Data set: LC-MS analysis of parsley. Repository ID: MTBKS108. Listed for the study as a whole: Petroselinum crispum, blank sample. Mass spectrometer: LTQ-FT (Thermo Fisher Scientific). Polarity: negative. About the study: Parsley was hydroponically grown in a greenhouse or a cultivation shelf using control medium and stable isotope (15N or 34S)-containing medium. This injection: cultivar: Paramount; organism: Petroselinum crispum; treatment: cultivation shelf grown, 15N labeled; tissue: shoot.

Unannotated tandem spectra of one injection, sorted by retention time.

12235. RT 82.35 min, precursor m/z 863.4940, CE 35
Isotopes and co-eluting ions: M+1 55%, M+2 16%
435.2803  84
454.2891  42
503.5782  25
518.3551  55
520.4611  41
687.4200  70
689.8344  26
695.2609  35
714.6656  24
717.6790  29
731.4125  28
756.5059  50
759.3310  97
779.5161  35
805.9988  54
816.4908  50
817.6256  100
819.7880  37
827.3668  36
842.8918  89
844.6860  55
845.5793  59

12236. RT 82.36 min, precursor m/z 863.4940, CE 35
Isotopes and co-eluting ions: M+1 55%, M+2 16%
348.1111  21
362.0992  17
487.3421  18
508.4517  21
521.4519  38
579.5999  30
589.3130  29
597.0569  19
607.0526  21
612.2742  17
693.6054  17
764.6597  10
768.5058  9
783.8490  23
795.9669  33
808.4473  15
818.7314  39
828.0165  20
835.6221  33
836.6802  25
845.4653  53
846.5465  100

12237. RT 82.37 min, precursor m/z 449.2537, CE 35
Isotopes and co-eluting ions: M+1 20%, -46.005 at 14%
431.3195  100

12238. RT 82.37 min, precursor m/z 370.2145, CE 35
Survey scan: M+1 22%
148.9691  26
164.9354  8
167.0654  7
189.1099  7
202.1675  33
205.2292  23
213.2557  8
219.2254  23
220.1529  26
227.2362  24
228.2124  100
229.1160  11
255.1665  23
257.1703  11
285.1105  18
295.1951  9
313.2298  8
326.0562  8
342.1922  34
351.4276  16
352.3242  99
355.2050  29

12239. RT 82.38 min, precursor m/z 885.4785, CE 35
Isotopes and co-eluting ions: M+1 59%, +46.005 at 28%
453.3645  100

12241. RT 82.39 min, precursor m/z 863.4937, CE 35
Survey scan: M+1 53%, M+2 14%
339.1806  92
518.1880  32
521.5264  63
539.5690  33
553.9547  50
597.3192  100
603.3882  33
621.3087  39
624.3947  87
641.8878  49
684.0652  51
718.3312  77
774.3604  55
793.9615  93
803.6678  75
808.6782  81
818.5989  49
820.3429  92
827.3150  32
828.5582  98
845.4771  75
846.5035  49

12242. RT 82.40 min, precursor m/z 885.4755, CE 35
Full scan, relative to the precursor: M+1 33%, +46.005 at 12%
307.1549  5
453.3079  100

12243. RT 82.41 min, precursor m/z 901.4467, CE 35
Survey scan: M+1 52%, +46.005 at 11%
469.2591  100

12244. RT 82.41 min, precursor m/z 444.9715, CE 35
381.0101  100
427.3327  5

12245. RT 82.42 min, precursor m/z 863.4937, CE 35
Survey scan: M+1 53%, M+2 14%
385.2194  12
433.3726  38
522.0843  41
537.5991  55
627.4886  28
637.4617  54
685.7382  52
689.3795  16
701.2529  74
718.7465  30
719.5453  17
720.7515  61
746.5140  27
750.7911  19
800.9318  31
803.3885  73
805.9863  29
811.6570  58
819.3873  100
821.1098  29
829.3416  90
842.0829  29

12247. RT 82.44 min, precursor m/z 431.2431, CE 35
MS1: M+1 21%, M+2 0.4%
144.9647  100
163.0033  5
285.3141  8

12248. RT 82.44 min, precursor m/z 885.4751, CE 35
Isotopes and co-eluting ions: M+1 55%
307.2350  4
453.3882  100

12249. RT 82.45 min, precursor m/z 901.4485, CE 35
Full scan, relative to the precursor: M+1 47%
323.2471  6
469.3574  100

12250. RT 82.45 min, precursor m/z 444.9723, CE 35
381.1012  100

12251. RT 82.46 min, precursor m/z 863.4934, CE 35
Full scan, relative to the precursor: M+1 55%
428.3239  12
470.4174  34
471.1878  15
520.4050  12
610.3578  89
612.3980  11
698.5829  48
703.1366  20
720.6121  27
726.1558  6
737.6351  6
741.7334  18
775.5803  17
776.3371  26
789.8297  43
793.5991  34
818.0574  22
821.5357  6
828.3850  31
834.3747  19
846.6423  55
847.5250  100

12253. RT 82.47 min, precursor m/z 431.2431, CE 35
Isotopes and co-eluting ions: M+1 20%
145.0183  100
285.2245  6

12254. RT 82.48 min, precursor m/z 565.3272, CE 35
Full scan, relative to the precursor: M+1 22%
505.4066  100

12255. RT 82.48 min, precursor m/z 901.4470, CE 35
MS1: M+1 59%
469.2947  100

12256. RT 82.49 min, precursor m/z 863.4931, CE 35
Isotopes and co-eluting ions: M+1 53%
305.2724  85
325.3999  32
469.3676  51
507.2023  35
563.4431  36
577.6380  57
596.3495  88
611.1180  74
635.7576  57
678.4959  25
703.4393  59
709.6222  55
717.7581  49
803.5989  45
819.4289  33
822.4774  39
828.4493  27
829.6277  45
837.9705  77
846.4505  62
847.5714  100
848.4294  23

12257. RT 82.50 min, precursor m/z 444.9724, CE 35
381.0983  100

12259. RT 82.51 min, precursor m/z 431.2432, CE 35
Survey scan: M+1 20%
144.9338  100
163.0388  5
285.2460  9

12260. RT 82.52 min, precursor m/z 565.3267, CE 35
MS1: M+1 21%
505.3016  100

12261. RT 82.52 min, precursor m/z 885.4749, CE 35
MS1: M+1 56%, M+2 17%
307.2555  9
453.3073  100
454.3581  52

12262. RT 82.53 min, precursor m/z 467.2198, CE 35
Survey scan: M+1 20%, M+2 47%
421.4243  9
431.4729  8
437.0951  6
449.2715  100
450.6917  9

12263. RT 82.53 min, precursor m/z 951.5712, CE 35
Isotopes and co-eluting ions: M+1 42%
279.3215  6
429.3870  6
431.3644  100
481.3580  6
505.4113  47
907.5667  13
933.9825  6

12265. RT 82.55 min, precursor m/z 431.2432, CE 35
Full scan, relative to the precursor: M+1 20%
144.9668  100
145.9731  14
285.2437  6

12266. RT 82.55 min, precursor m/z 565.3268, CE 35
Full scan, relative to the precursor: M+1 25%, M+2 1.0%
505.3221  100

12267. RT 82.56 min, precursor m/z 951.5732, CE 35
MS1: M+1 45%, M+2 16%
431.3444  100
505.4172  45
656.4216  8
745.3449  6
891.5637  11
933.3038  4

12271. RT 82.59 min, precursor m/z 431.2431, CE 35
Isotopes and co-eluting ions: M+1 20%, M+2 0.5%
144.9444  100
145.9776  23
163.0373  6
285.2701  6

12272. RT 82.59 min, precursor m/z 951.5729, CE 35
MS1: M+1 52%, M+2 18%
279.2066  9
431.3167  100
505.3821  45
891.2670  7

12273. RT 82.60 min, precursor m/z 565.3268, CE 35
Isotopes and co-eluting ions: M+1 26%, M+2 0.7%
505.3364  18
506.3256  100

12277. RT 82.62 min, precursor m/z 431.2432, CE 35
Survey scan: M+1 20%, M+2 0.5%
144.9467  100
146.0359  15
163.0398  4
285.2228  6

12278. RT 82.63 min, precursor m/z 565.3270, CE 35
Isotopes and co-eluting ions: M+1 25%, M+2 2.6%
505.3441  22
506.3351  100

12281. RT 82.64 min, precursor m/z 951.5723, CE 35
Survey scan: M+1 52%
431.3002  100
432.3222  66
505.3367  52
506.3592  31
892.4653  7

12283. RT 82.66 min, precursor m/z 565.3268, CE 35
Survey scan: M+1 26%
505.3884  37
506.3416  100

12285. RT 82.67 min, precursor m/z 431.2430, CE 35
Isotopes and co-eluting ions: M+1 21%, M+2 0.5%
144.9605  100
145.9772  59
146.9881  6
162.9760  4
286.2650  8

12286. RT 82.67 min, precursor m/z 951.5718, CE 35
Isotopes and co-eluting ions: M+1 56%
279.3455  19
431.3312  100
432.4160  28
505.4153  46
506.2560  23
561.3251  5
934.9412  6

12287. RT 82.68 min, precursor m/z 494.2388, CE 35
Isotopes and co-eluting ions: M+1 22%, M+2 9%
267.1990  37
293.2905  9
347.2064  26
348.3931  7
393.4260  14
406.9688  11
409.2395  11
423.4892  12
431.1983  100
433.0345  7
434.3139  17
448.0384  10
450.4507  41
451.4922  19
452.9985  30
456.3404  93
458.2828  41
470.3535  42
475.4868  55
476.3360  44
477.3840  43
480.3773  7

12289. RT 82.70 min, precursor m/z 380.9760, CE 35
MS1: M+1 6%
119.0158  55
169.0508  92
181.1313  11
230.9850  100
232.1081  7
255.2160  6
255.9314  5
281.0406  6
282.9228  8
293.2079  9
294.0472  4
295.2447  7
307.0551  6
312.0506  8
328.8196  5
331.2791  6
334.9450  18
337.3645  6
338.2501  11
361.0927  4
363.2358  42

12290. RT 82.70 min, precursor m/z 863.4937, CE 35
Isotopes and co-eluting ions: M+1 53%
249.2567  11
339.1103  7
433.3720  50
445.1522  6
449.0310  22
507.2825  13
518.4160  35
533.0978  82
553.4875  14
588.3142  6
625.5726  26
650.4643  20
692.4016  9
716.7182  18
719.2798  6
789.5007  19
795.5026  29
815.7393  8
816.6313  26
817.4203  100
844.9308  27
845.5635  35

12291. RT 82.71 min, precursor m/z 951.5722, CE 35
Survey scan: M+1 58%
279.2210  10
431.2668  100
432.2659  84
505.3518  67
506.4337  24
750.7886  8
816.8759  8
836.8401  6
891.9763  18
894.6437  6

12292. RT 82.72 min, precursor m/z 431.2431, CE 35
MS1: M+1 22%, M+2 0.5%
144.9832  100
145.9583  52
146.9816  5
285.2967  5
286.2976  5

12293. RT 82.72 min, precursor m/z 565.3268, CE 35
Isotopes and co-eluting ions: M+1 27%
505.3108  10
506.4674  49
507.3624  100

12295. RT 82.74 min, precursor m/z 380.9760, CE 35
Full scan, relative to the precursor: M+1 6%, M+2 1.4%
118.9307  100
168.9700  82
181.0643  19
182.0076  10
190.8040  8
207.8977  6
231.0706  67
242.9318  9
277.2241  5
279.1921  7
281.0930  20
293.3512  5
295.2596  17
321.1309  9
331.1942  13
336.2430  10
337.3327  27
339.3510  19
360.7429  11
361.6777  4
362.3727  26
363.4291  22

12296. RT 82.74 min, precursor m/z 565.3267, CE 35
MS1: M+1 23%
505.3307  9
506.3361  23
507.3347  100

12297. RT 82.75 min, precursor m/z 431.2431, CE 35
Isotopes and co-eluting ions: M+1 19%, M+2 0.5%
144.9933  100
145.9730  61
147.0451  11
163.0587  5
286.3394  8

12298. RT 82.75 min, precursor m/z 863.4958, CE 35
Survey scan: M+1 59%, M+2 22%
293.7164  49
435.1480  32
485.3060  75
503.3700  42
521.6249  45
532.4477  14
539.1964  60
554.5058  16
570.2943  26
571.1498  29
652.7284  63
711.3517  46
719.7668  69
777.7767  35
789.9372  98
795.4997  42
816.6690  24
817.7536  76
819.4088  73
834.9642  33
844.7222  100
845.8295  85

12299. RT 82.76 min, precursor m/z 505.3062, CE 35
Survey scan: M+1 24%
279.2814  100
442.3662  7

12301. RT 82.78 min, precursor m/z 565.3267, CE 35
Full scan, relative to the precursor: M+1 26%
505.2768  10
506.4736  30
507.4142  100

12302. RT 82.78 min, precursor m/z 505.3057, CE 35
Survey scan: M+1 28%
279.2545  100
442.4568  5

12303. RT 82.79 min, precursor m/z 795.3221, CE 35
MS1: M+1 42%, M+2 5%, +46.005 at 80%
269.0681  100
545.2802  17
563.2834  35
663.3931  31
731.0567  12
748.5480  9

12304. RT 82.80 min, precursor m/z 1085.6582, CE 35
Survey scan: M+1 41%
434.1107  12
563.0011  26
565.4371  17
727.0472  100
753.5990  45
754.4999  85
833.5642  51
882.8822  74
915.5027  56
1041.4889  70
1068.0114  24

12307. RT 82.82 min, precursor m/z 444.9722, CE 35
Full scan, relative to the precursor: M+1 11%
381.0412  100

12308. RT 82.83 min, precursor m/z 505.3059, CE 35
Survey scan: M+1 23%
279.2682  100
442.5188  5

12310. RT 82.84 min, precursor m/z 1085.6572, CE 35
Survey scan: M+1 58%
563.1702  50
833.6927  100
1023.5907  84
1065.9294  63
1067.6479  98

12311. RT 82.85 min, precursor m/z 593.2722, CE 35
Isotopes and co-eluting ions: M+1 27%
223.0718  25
241.0069  43
242.0566  6
277.3049  15
278.3035  5
299.9519  5
315.2242  100
316.2195  12
556.3488  4

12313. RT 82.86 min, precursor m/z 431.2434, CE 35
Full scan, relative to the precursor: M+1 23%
145.0030  100
163.0241  6
285.2504  8

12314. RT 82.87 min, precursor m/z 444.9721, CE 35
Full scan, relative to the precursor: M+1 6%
381.0912  100

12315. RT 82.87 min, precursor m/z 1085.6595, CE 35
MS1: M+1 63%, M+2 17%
564.4033  100
775.3193  42
791.3624  44
897.6342  31
1001.6122  33
1011.7214  56

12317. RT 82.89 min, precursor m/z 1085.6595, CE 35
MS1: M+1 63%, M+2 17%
520.7211  18
968.6638  29
980.4136  32
1004.9060  100
1060.9510  53

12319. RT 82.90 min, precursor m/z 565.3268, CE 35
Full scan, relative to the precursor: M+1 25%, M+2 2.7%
505.4062  100

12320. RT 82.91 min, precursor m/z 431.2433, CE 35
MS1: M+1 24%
145.0081  100
163.0177  5
285.3293  6

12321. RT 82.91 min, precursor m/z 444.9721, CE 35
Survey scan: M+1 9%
381.0239  100
